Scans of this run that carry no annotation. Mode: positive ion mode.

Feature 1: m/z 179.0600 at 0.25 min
[58.0656,2]
[84.9383,1]
[88.0215,3]
[96.9378,7]
[102.9482,7]
[113.9636,2]
[114.9481,2]
[119.0493,9]
[132.9585,2]
[135.0443,2]
[137.9639,3]
[140.9514,3]
[141.8900,2]
[142.9668,2]
[155.9747,30]
[164.0411,3]
[174.9844,3]
[179.0638,100]

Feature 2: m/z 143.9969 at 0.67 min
[83.9300,2]
[84.9599,100]
[97.0074,2]
[98.0964,2]
[102.9704,16]
[116.0021,2]
[116.9717,6]
[120.0238,9]
[120.9652,3]
[120.9809,7]
[121.9663,9]
[122.0194,25]
[134.0126,2]

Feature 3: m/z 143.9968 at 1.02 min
[84.9597,100]
[97.0075,3]
[98.0964,3]
[102.9481,3]
[102.9701,16]
[120.0232,15]
[120.9648,3]
[120.9807,5]
[121.9658,10]
[122.0192,35]
[134.0131,2]

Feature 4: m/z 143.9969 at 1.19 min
[84.9598,100]
[97.0076,3]
[102.9704,13]
[120.0238,17]
[120.9810,6]
[121.9663,9]
[122.0192,40]

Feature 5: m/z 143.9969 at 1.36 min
[84.9598,100]
[97.0076,6]
[102.9703,20]
[120.0234,15]
[120.9808,3]
[121.9663,10]
[122.0191,43]

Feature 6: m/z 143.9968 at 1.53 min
[56.9652,2]
[84.9598,100]
[97.0078,3]
[98.0965,2]
[102.0135,2]
[102.9703,18]
[116.0025,3]
[120.0236,19]
[120.9810,7]
[121.9661,12]
[122.0192,46]

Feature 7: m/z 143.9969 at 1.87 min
[62.9294,14]
[78.9970,2]
[84.9598,100]
[97.0075,10]
[102.0131,2]
[102.9704,17]
[103.9557,3]
[120.0235,26]
[120.9809,3]
[121.9661,59]
[122.0192,60]

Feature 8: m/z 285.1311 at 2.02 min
[58.0656,23]
[77.0054,7]
[95.0156,7]
[117.0699,7]
[198.2361,7]
[260.9612,6]
[273.2739,7]
[285.1304,100]

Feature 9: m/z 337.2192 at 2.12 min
[67.0548,12]
[77.0059,34]
[79.0542,15]
[81.0703,32]
[91.0542,18]
[93.0703,26]
[95.0158,100]
[95.0497,24]
[95.0857,28]
[105.0701,13]
[107.0857,10]
[109.0651,10]
[119.0862,24]
[131.0858,13]
[133.1009,11]
[185.0636,11]
[319.2103,37]
[337.2239,94]

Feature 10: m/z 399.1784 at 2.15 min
[53.9644,2]
[83.0860,3]
[200.0913,4]
[213.1062,3]
[292.3016,3]
[374.4465,3]
[380.3166,4]
[381.2410,4]
[399.1786,100]

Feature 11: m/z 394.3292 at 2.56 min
[95.0857,1]
[109.1012,1]
[394.3291,100]

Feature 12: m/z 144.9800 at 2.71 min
[62.9294,19]
[103.9555,13]
[121.9661,100]
[144.9821,5]

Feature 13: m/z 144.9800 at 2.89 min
[62.9295,18]
[103.9555,12]
[121.9661,100]
[144.9821,5]

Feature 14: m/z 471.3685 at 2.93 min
[55.0547,3]
[69.0702,3]
[83.0857,5]
[153.0031,16]
[155.0185,11]
[171.0139,100]
[172.0138,7]
[221.1022,3]
[239.1129,20]
[471.3703,13]

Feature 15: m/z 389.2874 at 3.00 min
[59.0057,4]
[78.8981,5]
[109.1014,8]
[133.0459,4]
[171.0138,29]
[326.0794,5]
[339.3029,5]
[360.3041,5]
[373.1784,5]
[389.2870,100]

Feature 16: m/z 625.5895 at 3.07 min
[53.0446,5]
[65.9357,6]
[119.1251,8]
[170.0769,7]
[280.2609,9]
[282.2781,37]
[307.3102,34]
[308.2932,100]
[309.2968,9]
[325.3201,13]
[500.8055,8]

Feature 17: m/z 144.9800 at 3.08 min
[62.9294,19]
[103.9555,14]
[121.9661,100]
[144.9821,4]

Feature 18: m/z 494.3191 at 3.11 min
[57.0704,40]
[72.9548,5]
[117.8397,6]
[215.9795,5]
[235.0187,7]
[253.0425,78]
[309.1046,95]
[365.1681,100]
[366.1686,8]
[421.2305,34]

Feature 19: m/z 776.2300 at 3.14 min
[73.0471,67]
[91.0573,100]
[149.0446,9]
[167.0555,31]
[223.0638,30]
[225.0428,23]
[273.7466,7]
[281.0506,11]
[285.0093,47]
[297.0811,10]
[299.0605,76]
[354.2672,7]
[355.0695,80]
[356.0728,12]
[359.0289,49]
[371.1009,8]
[373.0788,7]
[429.0879,11]

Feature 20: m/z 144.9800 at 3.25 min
[62.9294,18]
[103.9555,13]
[121.9661,100]
[144.9821,5]

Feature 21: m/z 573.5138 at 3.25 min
[277.2638,5]
[278.2473,27]
[279.2520,5]
[281.2950,22]
[282.2787,100]
[299.3055,10]
[303.2226,4]
[316.0156,4]
[317.2762,18]
[318.2600,36]
[558.0727,5]

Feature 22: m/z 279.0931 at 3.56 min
[55.0547,5]
[67.0540,5]
[85.9964,6]
[88.0504,6]
[138.9316,7]
[219.0566,16]
[279.0929,100]

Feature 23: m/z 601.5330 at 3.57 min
[62.0731,5]
[145.9039,7]
[189.9401,6]
[229.0019,31]
[278.2474,7]
[280.2640,6]
[281.2942,11]
[282.2791,35]
[299.3055,7]
[306.2795,8]
[310.3102,39]
[317.2751,7]
[318.2601,29]
[327.3398,7]
[601.5291,100]

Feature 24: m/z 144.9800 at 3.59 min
[62.9295,20]
[103.9556,14]
[121.9661,100]
[144.9822,4]

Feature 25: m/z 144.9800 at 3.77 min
[62.9295,15]
[103.9556,12]
[121.9662,100]
[144.9822,5]

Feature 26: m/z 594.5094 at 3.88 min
[57.0706,8]
[69.0478,5]
[76.9935,6]
[105.0888,6]
[153.0112,7]
[209.1172,64]
[223.9232,6]
[237.1127,46]
[248.2886,7]
[258.7672,7]
[264.9937,7]
[299.3394,6]
[309.3268,31]
[310.3083,100]
[311.3104,19]
[327.3368,14]

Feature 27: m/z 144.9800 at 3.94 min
[62.9295,18]
[103.9556,12]
[121.9661,100]
[144.9820,4]

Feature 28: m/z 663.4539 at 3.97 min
[57.0704,47]
[94.0256,6]
[133.9751,6]
[152.0639,6]
[327.0778,52]
[383.1409,64]
[439.2039,57]
[447.6589,6]
[495.2659,100]
[496.2674,13]
[551.3287,28]
[553.1756,7]

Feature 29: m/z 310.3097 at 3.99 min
[57.0000,3]
[246.9766,28]
[249.0831,4]
[264.9856,5]
[310.3087,100]

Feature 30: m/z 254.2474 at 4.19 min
[70.7409,1]
[88.0436,1]
[131.3786,1]
[243.6619,1]
[254.2472,100]

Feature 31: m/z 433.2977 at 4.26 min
[51.9294,4]
[82.0575,5]
[172.0714,5]
[197.0118,9]
[198.9913,5]
[213.0061,30]
[214.9865,40]
[215.9869,6]
[229.0011,100]
[230.9801,7]
[232.9967,28]
[247.0125,22]
[248.9917,6]
[267.0897,9]
[281.1039,21]
[297.0992,7]
[342.6544,5]
[433.2991,39]

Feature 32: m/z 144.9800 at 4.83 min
[62.9295,18]
[103.9555,13]
[121.9662,100]
[144.9821,4]

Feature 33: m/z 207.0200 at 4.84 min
[59.0683,2]
[62.9066,2]
[76.1067,2]
[112.8992,3]
[115.9641,100]
[116.9720,4]
[133.9744,31]
[165.9907,10]
[184.0020,11]

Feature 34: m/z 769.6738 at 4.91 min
[165.8875,5]
[197.0105,7]
[213.0064,32]
[214.9860,47]
[229.0016,100]
[232.9970,7]
[247.0115,9]
[609.8430,8]
[703.0353,7]

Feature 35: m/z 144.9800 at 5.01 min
[62.9295,20]
[103.9556,13]
[120.9647,2]
[121.9661,100]
[144.9820,5]

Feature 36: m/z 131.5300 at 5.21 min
[52.9353,4]
[62.9295,13]
[88.0043,100]
[89.0022,34]
[97.0097,53]
[98.0074,7]
[105.8979,5]
[115.9641,23]
[116.9721,10]
[121.9660,13]

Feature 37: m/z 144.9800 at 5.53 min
[62.9295,21]
[103.9556,14]
[120.9648,2]
[121.9661,100]
[144.9823,4]

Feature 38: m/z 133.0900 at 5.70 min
[64.9277,5]
[89.0021,18]
[89.0598,100]
[90.0636,4]
[96.0201,3]
[98.0073,7]
[105.0700,5]
[118.9673,4]
[123.9647,8]

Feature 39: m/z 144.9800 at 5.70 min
[62.9295,19]
[103.9556,15]
[120.9650,2]
[121.9662,100]
[144.9823,4]

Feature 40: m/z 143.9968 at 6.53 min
[56.9652,5]
[62.9295,17]
[79.0180,5]
[84.9598,100]
[97.0077,15]
[102.9702,18]
[103.9555,12]
[116.9721,2]
[120.0235,30]
[120.9649,11]
[120.9809,6]
[121.9661,98]
[122.0192,86]

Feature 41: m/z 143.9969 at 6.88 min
[84.9598,100]
[97.0075,2]
[98.0969,2]
[102.9704,17]
[103.9560,2]
[120.0236,20]
[120.9650,2]
[120.9804,3]
[121.9661,16]
[122.0192,62]
[126.9556,3]

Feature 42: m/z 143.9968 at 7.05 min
[84.9598,100]
[97.0075,7]
[102.9485,2]
[102.9702,20]
[116.9728,3]
[120.0236,16]
[120.9807,4]
[121.9663,16]
[122.0192,54]
[143.9968,2]

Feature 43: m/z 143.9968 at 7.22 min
[62.9294,2]
[84.9598,100]
[97.0077,10]
[98.0964,3]
[102.9703,16]
[119.9510,2]
[120.0237,15]
[120.9810,4]
[121.9662,17]
[122.0192,47]

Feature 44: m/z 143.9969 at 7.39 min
[84.9598,100]
[97.0075,8]
[102.9483,2]
[102.9704,18]
[120.0235,19]
[120.9809,4]
[121.9659,18]
[122.0191,43]

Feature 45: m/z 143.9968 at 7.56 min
[83.9295,2]
[84.9598,100]
[97.0076,4]
[102.9704,17]
[120.0235,19]
[120.9812,4]
[121.9661,15]
[122.0192,44]

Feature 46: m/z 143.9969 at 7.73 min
[84.9598,100]
[97.0075,4]
[98.0963,3]
[102.9702,16]
[120.0233,17]
[120.9810,2]
[121.9666,10]
[122.0192,36]
[126.9556,2]

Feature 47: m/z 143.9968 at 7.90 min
[56.9654,3]
[62.9295,2]
[83.9298,2]
[84.9598,100]
[86.0732,2]
[97.0075,7]
[98.0964,2]
[102.9704,20]
[116.9977,2]
[120.0237,18]
[120.9809,3]
[121.9660,13]
[122.0193,46]

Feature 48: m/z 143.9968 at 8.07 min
[84.9598,100]
[97.0075,4]
[102.9704,14]
[120.0235,18]
[120.9806,3]
[121.9662,10]
[122.0192,44]

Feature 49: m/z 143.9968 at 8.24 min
[84.9598,100]
[102.9703,18]
[120.0233,13]
[120.9811,5]
[121.9664,9]
[122.0193,30]

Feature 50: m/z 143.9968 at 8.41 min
[84.9598,100]
[97.0078,7]
[102.9703,17]
[120.0236,20]
[120.9811,3]
[121.9665,11]
[122.0192,44]

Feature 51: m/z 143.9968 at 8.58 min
[71.9519,2]
[84.9598,100]
[97.0076,6]
[102.9701,14]
[120.0236,21]
[120.9806,5]
[121.9660,12]
[122.0192,44]

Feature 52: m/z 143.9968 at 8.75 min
[78.9974,2]
[84.9598,100]
[97.0077,8]
[98.0963,2]
[102.9703,17]
[116.9967,2]
[120.0236,21]
[120.9810,5]
[121.9661,15]
[122.0191,53]

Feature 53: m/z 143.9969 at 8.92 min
[84.9598,100]
[97.0080,5]
[102.9484,2]
[102.9703,18]
[120.0236,17]
[120.9812,5]
[121.9660,11]
[122.0192,38]

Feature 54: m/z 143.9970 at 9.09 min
[84.9598,100]
[97.0078,9]
[102.9701,17]
[120.0237,20]
[120.9809,5]
[121.9659,13]
[122.0192,37]

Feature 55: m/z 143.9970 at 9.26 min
[84.9598,100]
[97.0076,9]
[102.9704,20]
[120.0237,26]
[120.9810,6]
[121.9659,13]
[122.0192,50]

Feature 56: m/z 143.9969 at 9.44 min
[56.9653,3]
[84.9598,100]
[97.0075,6]
[102.9703,17]
[120.0238,22]
[120.9809,6]
[121.9660,8]
[122.0192,43]
[126.9553,2]

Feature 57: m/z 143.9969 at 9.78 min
[62.9296,2]
[84.9598,100]
[97.0076,8]
[102.9703,16]
[120.0236,25]
[120.9807,5]
[121.9661,22]
[122.0193,45]

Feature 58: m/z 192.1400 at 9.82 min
[52.9211,3]
[58.0656,19]
[105.0699,19]
[133.0649,93]
[192.1383,100]

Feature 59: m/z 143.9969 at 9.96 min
[56.9653,3]
[62.9295,16]
[78.9971,2]
[79.0179,3]
[84.9598,99]
[88.0231,2]
[97.0076,10]
[102.9704,17]
[103.9554,15]
[120.0235,38]
[120.9804,6]
[121.9661,100]
[122.0192,82]

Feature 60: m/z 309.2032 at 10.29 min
[87.9778,3]
[291.1931,7]
[309.2027,100]

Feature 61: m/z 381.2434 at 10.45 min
[129.0482,4]
[145.0433,12]
[174.0614,3]
[381.2435,100]

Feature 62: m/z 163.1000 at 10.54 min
[55.9349,2]
[71.9297,4]
[72.9374,31]
[90.9477,8]
[105.0335,44]
[107.0857,2]
[113.9637,100]
[121.1012,2]
[131.9743,36]
[163.0978,51]

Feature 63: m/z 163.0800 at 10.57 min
[72.9373,9]
[90.9477,3]
[105.0335,100]
[106.0367,5]
[113.9636,26]
[131.9742,11]

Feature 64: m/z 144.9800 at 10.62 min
[62.9295,19]
[103.9556,14]
[121.9661,100]
[144.9822,5]

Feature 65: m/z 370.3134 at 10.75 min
[77.0057,4]
[81.9251,4]
[91.0574,28]
[95.0159,9]
[106.0863,4]
[118.0316,20]
[136.0423,100]
[164.0383,4]
[285.0089,17]
[355.0694,6]
[370.3134,31]

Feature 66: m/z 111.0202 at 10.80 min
[68.0500,88]
[69.0450,52]
[69.0703,67]
[70.0291,100]
[83.0608,58]
[87.0041,78]

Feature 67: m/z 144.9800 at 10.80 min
[62.9295,18]
[103.9556,11]
[121.9662,100]
[144.9823,4]

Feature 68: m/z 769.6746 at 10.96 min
[124.1353,8]
[197.0112,13]
[213.0062,54]
[214.9853,59]
[229.0019,100]
[230.9813,13]
[232.9970,26]
[240.1574,8]
[247.0123,15]
[283.0815,8]
[365.8224,7]
[379.1730,9]

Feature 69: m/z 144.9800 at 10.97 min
[62.9295,15]
[103.9555,12]
[121.9662,100]
[144.9820,5]

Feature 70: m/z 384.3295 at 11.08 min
[92.0530,17]
[97.9540,4]
[118.9233,3]
[384.3301,100]

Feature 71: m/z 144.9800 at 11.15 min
[62.9295,18]
[103.9556,11]
[121.9662,100]
[144.9822,4]

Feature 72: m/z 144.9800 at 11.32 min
[62.9294,20]
[103.9555,13]
[120.9648,3]
[121.9661,100]
[144.9822,3]

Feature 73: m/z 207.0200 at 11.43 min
[71.9586,2]
[84.9857,2]
[115.9640,100]
[133.9747,31]
[165.9908,4]
[184.0014,14]

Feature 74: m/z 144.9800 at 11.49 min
[62.9295,18]
[103.9556,13]
[121.9661,100]
[144.9822,4]

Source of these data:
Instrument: Q Exactive
This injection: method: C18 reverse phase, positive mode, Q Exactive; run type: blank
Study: CMI - SEED - Cecum Metabolomics
